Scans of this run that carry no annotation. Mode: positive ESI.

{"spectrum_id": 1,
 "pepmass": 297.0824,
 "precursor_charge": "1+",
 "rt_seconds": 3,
 "moz": [56.9318, 57.0704, 57.9181, 60.9370, 71.9018, 168.8323, 232.9284, 283.0306],
 "I": [37, 41, 39, 39, 41, 49, 81, 100]}

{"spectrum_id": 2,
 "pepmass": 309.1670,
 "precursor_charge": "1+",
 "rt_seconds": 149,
 "moz": [55.0548, 67.0547, 69.0703, 70.0653, 71.0494, 72.0812, 79.0544, 81.0701, 84.0810, 85.0648, 86.0967, 91.0540, 93.0701, 95.0490, 95.0855, 99.0806, 107.0852, 109.0646, 119.0853, 120.0809, 121.1011, 123.0803, 125.0960, 131.0853, 133.1012, 135.0801, 137.0594, 144.1019, 145.1010, 147.1160, 155.0698, 273.1849, 291.1197, 291.1564, 291.1945, 309.1656],
 "I": [3, 4, 5, 3, 2, 4, 3, 7, 7, 2, 6, 3, 5, 3, 4, 4, 3, 3, 3, 5, 3, 3, 3, 4, 5, 2, 3, 5, 2, 3, 3, 4, 3, 3, 7, 100]}

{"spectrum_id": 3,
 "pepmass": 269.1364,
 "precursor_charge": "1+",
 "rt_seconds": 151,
 "moz": [67.0546, 69.0702, 70.0655, 81.0701, 84.0809, 93.0700, 95.0491, 95.0857, 97.0647, 107.0855, 109.0648, 110.0711, 119.0855, 121.1009, 123.0803, 134.0960, 135.0804, 145.1011, 159.1166, 170.1536, 173.1320, 178.0858, 179.1063, 187.1121, 187.1481, 191.1431, 205.1223, 209.1165, 215.1430, 233.1172, 233.1530, 251.1270, 251.1650, 252.1680, 252.1960, 269.1356],
 "I": [3, 4, 5, 6, 5, 6, 4, 7, 3, 4, 3, 3, 3, 3, 3, 3, 8, 5, 3, 3, 4, 6, 6, 5, 5, 4, 4, 3, 5, 4, 7, 4, 5, 4, 3, 100]}

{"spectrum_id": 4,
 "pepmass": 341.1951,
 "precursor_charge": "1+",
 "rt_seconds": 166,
 "moz": [67.0543, 69.0700, 70.0655, 81.0701, 83.0489, 84.0810, 86.0966, 93.0699, 95.0487, 95.0856, 97.0648, 97.1008, 105.0694, 107.0854, 109.0644, 109.1006, 116.0707, 119.0849, 121.0644, 121.1005, 123.0807, 133.1006, 135.1161, 145.1019, 149.0963, 151.0745, 163.1109, 167.1069, 206.1542, 251.1780, 269.1876, 287.1615, 287.1982, 305.1719, 323.1860, 341.1914],
 "I": [7, 8, 11, 15, 7, 18, 19, 13, 7, 15, 9, 7, 7, 8, 8, 7, 9, 7, 7, 8, 8, 7, 7, 11, 11, 7, 8, 21, 9, 7, 10, 10, 20, 15, 12, 100]}

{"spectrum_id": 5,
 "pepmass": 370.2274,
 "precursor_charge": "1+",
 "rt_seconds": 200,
 "moz": [55.0549, 67.0547, 71.0495, 79.0544, 81.0701, 84.0810, 93.0701, 95.0489, 95.0857, 99.0803, 105.0699, 107.0857, 109.0649, 109.1014, 111.0441, 119.0855, 121.1015, 123.0804, 133.1015, 135.1169, 137.0598, 137.0961, 145.1012, 151.0753, 153.0906, 157.1014, 159.1169, 163.0757, 165.0914, 289.1791, 290.1833, 307.1885, 351.2134, 352.2173, 353.2528, 370.2287],
 "I": [4, 6, 4, 4, 11, 5, 6, 4, 7, 6, 4, 8, 5, 7, 5, 4, 8, 5, 5, 4, 5, 5, 4, 4, 4, 4, 4, 4, 4, 6, 5, 5, 8, 4, 10, 100]}

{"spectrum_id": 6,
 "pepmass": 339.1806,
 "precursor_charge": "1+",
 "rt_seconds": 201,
 "moz": [55.0548, 67.0546, 69.0703, 70.0653, 79.0543, 81.0701, 83.0857, 84.0809, 85.0648, 93.0700, 95.0492, 95.0856, 97.1012, 105.0701, 107.0858, 109.0649, 109.1012, 113.0598, 119.0856, 121.1013, 123.1173, 124.0757, 126.0915, 133.1013, 135.1170, 149.0960, 159.1168, 163.1120, 285.1118, 303.1579, 303.1948, 303.2314, 304.1959, 321.1686, 321.2073, 339.1791],
 "I": [17, 20, 20, 16, 14, 36, 19, 17, 14, 24, 24, 30, 15, 16, 19, 18, 26, 17, 15, 25, 20, 18, 19, 18, 20, 15, 13, 15, 15, 14, 41, 14, 15, 20, 14, 100]}

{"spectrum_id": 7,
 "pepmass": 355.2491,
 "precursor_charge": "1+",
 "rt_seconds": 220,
 "moz": [55.0549, 67.0547, 69.0703, 79.0542, 81.0702, 83.0856, 93.0699, 95.0857, 97.1014, 99.0802, 107.0856, 109.1014, 119.0856, 121.1012, 123.0800, 123.1171, 125.0959, 131.0852, 133.1014, 135.1164, 137.0958, 139.1122, 145.1008, 147.1164, 149.0954, 151.1121, 153.0907, 159.1165, 173.1171, 189.1113, 193.1217, 293.2095, 301.1779, 319.1888, 319.2274, 355.2451],
 "I": [6, 6, 8, 5, 14, 5, 7, 13, 7, 5, 9, 12, 7, 7, 5, 7, 10, 5, 8, 5, 5, 6, 6, 5, 4, 4, 4, 5, 5, 5, 6, 7, 5, 8, 5, 100]}

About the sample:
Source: Mus musculus
Mass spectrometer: Q Exactive
Preparation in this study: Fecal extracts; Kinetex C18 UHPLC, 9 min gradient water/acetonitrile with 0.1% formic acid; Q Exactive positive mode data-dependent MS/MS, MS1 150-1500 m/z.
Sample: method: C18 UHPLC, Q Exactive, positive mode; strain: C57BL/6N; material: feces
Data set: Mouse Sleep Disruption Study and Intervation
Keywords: Sleep Disruption
